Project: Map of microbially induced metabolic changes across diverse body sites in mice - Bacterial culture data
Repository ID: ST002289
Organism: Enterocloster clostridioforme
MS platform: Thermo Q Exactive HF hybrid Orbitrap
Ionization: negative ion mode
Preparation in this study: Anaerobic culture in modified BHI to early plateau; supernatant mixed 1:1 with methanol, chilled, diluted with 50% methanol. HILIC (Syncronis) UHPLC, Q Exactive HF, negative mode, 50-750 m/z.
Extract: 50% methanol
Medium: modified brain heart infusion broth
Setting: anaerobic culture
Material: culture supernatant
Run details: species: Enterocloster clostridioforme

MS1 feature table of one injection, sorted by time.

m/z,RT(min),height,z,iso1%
162.022,3.75,8.9e3,-,-
165.041,3.75,8.7e3,-,-
258.090,3.77,9.4e3,-,-
93.009,3.78,5.2e4,-,-
216.821,3.78,1.7e4,-,-
224.936,3.78,1.4e4,-,-
367.149,3.78,1.3e4,-,-
222.810,3.79,7.5e4,-,-
266.826,3.79,3.1e4,-,-
218.818,3.79,1.3e4,-,-
231.076,3.80,2.6e4,-,-
227.139,3.82,9.2e3,-,-
171.040,3.82,9.2e3,-,-
215.103,3.83,4.2e4,-,-
113.024,3.83,3.6e4,-,-
157.872,3.83,2.5e4,-,-
247.108,3.83,1.6e4,-,-
157.013,3.83,1.6e4,-,-
285.054,3.83,1.4e4,-,-
143.034,3.84,6.5e4,-,-
151.947,3.84,1.0e4,-,-
93.009,3.85,6.9e4,-,-
249.807,3.85,3.1e4,-,-
230.066,3.85,2.3e4,-,-
309.173,3.85,1.6e4,-,-
147.029,3.85,9.9e3,-,-
267.856,3.87,3.9e4,-,-
148.007,3.87,1.8e4,-,-
159.077,3.88,8.5e4,1,5
176.874,3.88,4.2e4,-,-
270.941,3.88,3.7e4,-,-
129.016,3.88,3.6e4,-,-
225.914,3.88,2.8e4,-,-
283.102,3.88,2.7e4,-,-
269.853,3.88,2.5e4,-,-
231.044,3.88,1.3e4,-,-
178.871,3.88,1.2e4,-,-
290.862,3.89,6.1e4,-,-
312.191,3.89,5.6e4,1,16
193.071,3.89,3.2e4,-,-
299.033,3.89,1.9e4,-,-
297.934,3.89,1.5e4,-,-
278.087,3.89,1.4e4,-,-
300.119,3.89,9.9e3,-,-
353.199,3.89,9.5e3,-,-
198.076,3.89,9.2e3,-,-
267.894,3.89,8.8e3,-,-
222.810,3.90,7.6e4,-,-
229.047,3.90,4.7e4,-,-
157.871,3.90,3.9e4,-,-
138.019,3.90,2.8e4,-,-
325.118,3.90,2.7e4,1,28
157.870,3.90,2.5e4,-,-
156.066,3.90,2.5e4,-,-
292.859,3.90,1.6e4,-,-
246.064,3.90,1.5e4,-,-
217.032,3.90,1.0e4,-,-
137.966,3.90,9.7e3,-,-
180.876,3.91,8.0e4,1,9
256.093,3.91,5.9e4,1,10
249.807,3.91,3.8e4,-,-
325.103,3.91,9.3e3,-,-
313.868,3.93,4.0e4,-,-
293.178,3.93,3.1e4,-,-
208.851,3.93,2.3e4,-,-
245.815,3.93,1.2e4,-,-
202.898,3.93,1.1e4,-,-
229.860,3.94,8.7e4,-,-
262.833,3.94,5.7e4,-,-
155.906,3.94,5.3e4,-,-
285.839,3.94,4.9e4,-,-
203.905,3.94,3.8e4,-,-
274.857,3.94,3.8e4,-,-
186.903,3.94,3.2e4,-,-
239.827,3.94,3.2e4,-,-
200.880,3.94,3.0e4,-,-
196.097,3.94,2.9e4,-,-
268.821,3.94,2.8e4,-,-
121.913,3.94,2.1e4,-,-
201.876,3.94,2.0e4,-,-
142.913,3.94,2.0e4,-,-
97.968,3.94,1.8e4,-,-
288.834,3.94,1.7e4,-,-
183.885,3.94,1.7e4,-,-
259.900,3.94,1.5e4,-,-
197.886,3.94,1.4e4,-,-
271.901,3.94,1.3e4,-,-
265.828,3.94,1.3e4,-,-
216.882,3.94,1.1e4,-,-
265.829,3.94,1.0e4,-,-
215.875,3.94,1.0e4,-,-
115.934,3.94,1.0e4,-,-
244.908,3.94,1.0e4,-,-
123.911,3.94,9.1e3,-,-
191.055,3.94,9.1e3,-,-
138.940,3.94,8.9e3,-,-
183.847,3.95,5.1e4,-,-
245.816,3.95,4.0e4,-,-
185.844,3.95,3.0e4,-,-
251.851,3.95,2.3e4,-,-
343.081,3.95,1.6e4,-,-
159.915,3.95,1.4e4,-,-
179.879,3.95,1.4e4,-,-
218.854,3.95,1.3e4,-,-
301.833,3.95,1.3e4,-,-
258.923,3.95,1.3e4,-,-
169.989,3.95,1.2e4,-,-
201.926,3.95,1.2e4,-,-
171.885,3.95,1.0e4,-,-
125.963,3.95,8.9e3,-,-
276.053,3.96,3.5e4,-,-
214.934,3.96,1.7e4,1,23
236.894,3.96,1.5e4,-,-
114.055,3.96,1.2e4,-,-
453.270,3.96,1.1e4,-,-
184.072,3.97,5.3e4,1,8
216.087,3.97,3.1e4,-,-
201.087,3.97,2.1e4,-,-
157.930,3.97,1.3e4,-,-
264.086,3.97,1.2e4,-,-
265.147,3.99,7.8e4,1,12
187.072,3.99,7.1e4,1,8
201.037,3.99,3.3e4,-,-
143.046,3.99,3.3e4,-,-
238.032,3.99,2.1e4,-,-
142.995,3.99,1.1e4,-,-
136.862,3.99,1.1e4,-,-
113.035,4.00,6.3e4,-,-
157.872,4.00,5.1e4,-,-
146.982,4.00,2.4e4,-,-
226.829,4.00,1.7e4,-,-
93.009,4.00,1.3e4,-,-
229.951,4.01,5.3e4,-,-
292.081,4.01,2.8e4,-,-
184.061,4.01,2.3e4,-,-
247.108,4.01,1.9e4,-,-
131.034,4.01,1.7e4,-,-
91.028,4.01,1.7e4,-,-
285.063,4.01,1.3e4,-,-
334.103,4.01,1.2e4,-,-
226.799,4.01,1.1e4,-,-
132.867,4.02,7.5e4,-,-
134.864,4.02,4.3e4,-,-
136.862,4.02,1.7e4,-,-
248.059,4.02,1.7e4,-,-
213.888,4.02,1.7e4,-,-
155.951,4.02,1.5e4,-,-
145.061,4.02,1.1e4,-,-
175.957,4.02,1.1e4,-,-
224.802,4.04,6.1e4,-,-
100.926,4.04,5.0e4,-,-
246.846,4.04,3.2e4,-,-
244.849,4.04,2.9e4,-,-
134.865,4.04,2.5e4,-,-
97.931,4.04,2.4e4,-,-
145.931,4.04,2.3e4,-,-
255.821,4.04,2.1e4,-,-
89.009,4.04,2.0e4,-,-
153.868,4.04,1.6e4,-,-
173.962,4.04,1.3e4,-,-
169.833,4.04,1.3e4,-,-
102.056,4.04,1.2e4,-,-
101.924,4.04,1.1e4,-,-
215.885,4.04,9.9e3,-,-
125.873,4.04,9.0e3,-,-
157.050,4.04,8.8e3,-,-
100.915,4.04,8.7e3,-,-
61.988,4.05,8.9e4,-,-
118.924,4.05,5.2e4,-,-
318.736,4.05,4.3e4,-,-
244.967,4.05,3.8e4,-,-
219.076,4.05,2.6e4,-,-
257.818,4.05,2.1e4,-,-
226.801,4.05,2.1e4,-,-
320.124,4.05,1.6e4,-,-
310.095,4.05,1.6e4,-,-
172.946,4.05,1.5e4,-,-
241.972,4.05,1.4e4,-,-
167.836,4.05,1.3e4,-,-
256.936,4.05,1.0e4,-,-
284.957,4.05,8.9e3,-,-
315.975,4.05,8.8e3,-,-
249.807,4.06,6.8e4,-,-
257.113,4.06,3.4e4,1,9
183.040,4.06,3.1e4,-,-
229.118,4.06,1.7e4,-,-
275.064,4.06,1.5e4,-,-
352.150,4.06,1.5e4,-,-
380.712,4.06,1.4e4,-,-
287.745,4.06,1.3e4,-,-
292.093,4.06,1.3e4,-,-
314.134,4.06,1.2e4,-,-
339.118,4.06,1.2e4,-,-
139.051,4.06,1.1e4,-,-
314.171,4.06,9.2e3,-,-
283.092,4.06,8.7e3,-,-
284.037,4.06,8.7e3,-,-
101.024,4.07,8.4e4,-,-
244.081,4.07,2.5e4,-,-
222.810,4.09,7.5e4,-,-
107.025,4.09,3.2e4,-,-
215.066,4.09,1.2e4,-,-
289.742,4.09,1.1e4,-,-
172.985,4.09,9.1e3,-,-
89.040,4.10,2.2e4,-,-
121.051,4.10,1.8e4,-,-
390.178,4.12,1.2e4,-,-
188.056,4.12,1.1e4,-,-
326.098,4.12,9.9e3,-,-
93.009,4.12,9.2e3,-,-
212.038,4.14,7.3e4,1,7
198.022,4.14,2.6e4,-,-
89.008,4.14,2.3e4,-,-
309.173,4.14,1.3e4,-,-
309.069,4.14,1.2e4,-,-
333.758,4.14,1.1e4,-,-
222.076,4.15,6.8e4,1,9
71.014,4.15,5.6e4,-,-
242.854,4.15,2.7e4,-,-
182.990,4.15,1.9e4,-,-
439.218,4.15,1.5e4,-,-
179.879,4.15,1.1e4,-,-
311.783,4.15,1.1e4,-,-
299.113,4.16,3.5e4,-,-
293.178,4.16,2.6e4,-,-
168.066,4.16,2.3e4,-,-
215.103,4.16,1.4e4,-,-
293.048,4.16,1.2e4,-,-
345.119,4.16,1.2e4,-,-
212.055,4.16,1.1e4,-,-
353.199,4.16,8.9e3,-,-
197.092,4.17,3.7e4,-,-
208.851,4.17,1.9e4,-,-
89.040,4.17,1.6e4,-,-
273.108,4.17,1.1e4,-,-
213.087,4.18,2.8e4,-,-
217.029,4.18,2.1e4,-,-
155.906,4.20,3.2e4,-,-
182.873,4.20,3.0e4,-,-
244.908,4.20,1.1e4,-,-
198.076,4.20,1.0e4,-,-
270.072,4.20,9.6e3,-,-
191.049,4.21,8.4e4,-,-
148.043,4.21,7.9e4,-,-
158.900,4.21,6.8e4,-,-
215.032,4.21,6.6e4,-,-
265.147,4.21,5.3e4,1,11
269.086,4.21,5.0e4,-,-
253.043,4.21,4.9e4,-,-
314.113,4.21,4.3e4,-,-
328.186,4.21,3.8e4,1,18
412.171,4.21,2.9e4,1,20
159.896,4.21,2.7e4,-,-
355.205,4.21,2.4e4,-,-
284.980,4.21,1.5e4,-,-
365.118,4.21,1.4e4,-,-
202.898,4.21,1.3e4,-,-
201.051,4.21,1.2e4,-,-
292.054,4.21,1.1e4,-,-
243.014,4.21,1.0e4,-,-
138.055,4.21,1.0e4,-,-
123.911,4.21,8.8e3,-,-
225.061,4.22,5.2e4,-,-
186.903,4.22,3.3e4,-,-
239.827,4.22,3.0e4,-,-
183.885,4.22,2.1e4,-,-
389.189,4.22,1.4e4,-,-
207.038,4.22,1.4e4,-,-
259.900,4.22,1.3e4,-,-
216.882,4.22,9.1e3,-,-
242.825,4.22,9.0e3,-,-
186.053,4.22,9.0e3,-,-
125.963,4.22,8.8e3,-,-
203.905,4.23,4.3e4,-,-
141.066,4.23,3.7e4,-,-
268.821,4.23,3.2e4,-,-
185.844,4.23,3.0e4,-,-
200.880,4.23,2.5e4,-,-
343.081,4.23,2.3e4,-,-
214.934,4.23,2.3e4,-,-
121.913,4.23,2.1e4,-,-
288.834,4.23,1.6e4,-,-
271.901,4.23,1.5e4,-,-
159.915,4.23,1.3e4,-,-
265.829,4.23,1.2e4,-,-
201.926,4.23,1.1e4,-,-
279.058,4.23,1.0e4,-,-
229.860,4.24,6.9e4,-,-
241.860,4.24,6.4e4,-,-
262.833,4.24,5.0e4,-,-
285.839,4.24,4.6e4,-,-
208.061,4.24,4.1e4,-,-
274.857,4.24,2.8e4,-,-
208.851,4.24,2.4e4,-,-
142.913,4.24,2.0e4,-,-
291.097,4.24,1.7e4,-,-
287.087,4.24,1.7e4,-,-
265.828,4.24,1.5e4,-,-
197.886,4.24,1.3e4,-,-
411.223,4.24,1.2e4,-,-
194.988,4.24,1.2e4,-,-
215.875,4.24,1.0e4,-,-
169.989,4.24,8.9e3,-,-
231.855,4.24,8.9e3,-,-
151.060,4.26,8.2e4,1,5
388.186,4.26,6.2e4,-,-
183.847,4.26,6.0e4,-,-
197.066,4.26,5.5e4,-,-
264.071,4.26,4.4e4,-,-
245.817,4.26,3.6e4,-,-
313.868,4.26,3.5e4,-,-
213.123,4.26,3.2e4,-,-
301.103,4.26,2.5e4,-,-
165.076,4.26,2.4e4,-,-
425.202,4.26,2.4e4,1,20
57.967,4.26,1.8e4,-,-
218.854,4.26,1.8e4,-,-
251.851,4.26,1.8e4,-,-
97.968,4.26,1.6e4,-,-
399.169,4.26,1.5e4,-,-
258.923,4.26,1.4e4,-,-
58.979,4.26,1.2e4,-,-
245.815,4.26,1.1e4,-,-
221.902,4.26,1.0e4,-,-
260.113,4.26,1.0e4,-,-
211.081,4.26,9.1e3,-,-
88.040,4.27,7.0e4,-,-
301.833,4.27,1.4e4,-,-
290.862,4.28,4.1e4,-,-
131.046,4.28,3.3e4,-,-
292.859,4.28,1.1e4,-,-
176.874,4.29,3.6e4,-,-
113.024,4.29,3.4e4,-,-
144.959,4.29,1.9e4,-,-
139.039,4.29,1.5e4,-,-
183.029,4.29,1.3e4,-,-
168.989,4.31,3.1e4,-,-
212.978,4.31,2.4e4,-,-
95.050,4.31,9.6e3,-,-
171.052,4.31,9.3e3,-,-
222.810,4.32,8.4e4,-,-
198.087,4.32,6.5e4,1,9
376.163,4.32,1.8e4,-,-
202.071,4.32,1.6e4,-,-
136.862,4.32,1.2e4,-,-
157.871,4.33,5.0e4,-,-
129.055,4.33,4.6e4,-,-
214.071,4.33,4.4e4,-,-
283.129,4.33,1.9e4,-,-
216.821,4.33,1.8e4,-,-
245.077,4.33,1.4e4,-,-
374.129,4.33,1.4e4,-,-
178.920,4.33,1.3e4,-,-
267.856,4.34,4.6e4,-,-
269.853,4.34,2.9e4,-,-
170.045,4.34,2.4e4,-,-
299.918,4.34,1.5e4,-,-
280.824,4.34,1.0e4,-,-
157.967,4.37,1.4e4,-,-
237.039,4.37,1.4e4,-,-
164.835,4.37,1.0e4,-,-
314.098,4.38,7.4e4,-,-
300.098,4.38,7.2e4,-,-
297.069,4.38,6.9e4,1,10
425.239,4.38,5.7e4,1,20
372.158,4.38,3.3e4,1,17
329.006,4.38,3.2e4,-,-
139.003,4.38,3.0e4,-,-
459.171,4.38,2.9e4,1,16
259.129,4.38,2.3e4,-,-
265.058,4.38,1.9e4,-,-
287.040,4.38,1.5e4,-,-
200.055,4.38,1.3e4,-,-
230.079,4.38,1.1e4,-,-
409.145,4.38,9.9e3,-,-
284.113,4.38,9.0e3,-,-
298.128,4.39,4.9e4,1,14
160.061,4.39,4.5e4,-,-
336.080,4.39,2.7e4,-,-
283.067,4.39,1.8e4,-,-
278.827,4.39,1.6e4,-,-
136.909,4.39,1.5e4,-,-
251.064,4.39,1.1e4,-,-
341.095,4.39,1.0e4,-,-
89.008,4.41,1.9e4,-,-
117.928,4.42,7.4e4,1,6
146.045,4.42,5.2e4,-,-
249.807,4.42,4.1e4,-,-
110.933,4.42,1.2e4,-,-
157.872,4.43,6.1e4,-,-
374.170,4.43,1.9e4,-,-
159.869,4.43,1.7e4,-,-
82.954,4.43,1.4e4,-,-
118.992,4.43,1.3e4,-,-
114.934,4.44,3.3e4,-,-
226.082,4.44,2.5e4,-,-
162.982,4.44,2.3e4,-,-
258.915,4.44,1.6e4,-,-
89.040,4.44,1.5e4,-,-
114.056,4.44,1.4e4,-,-
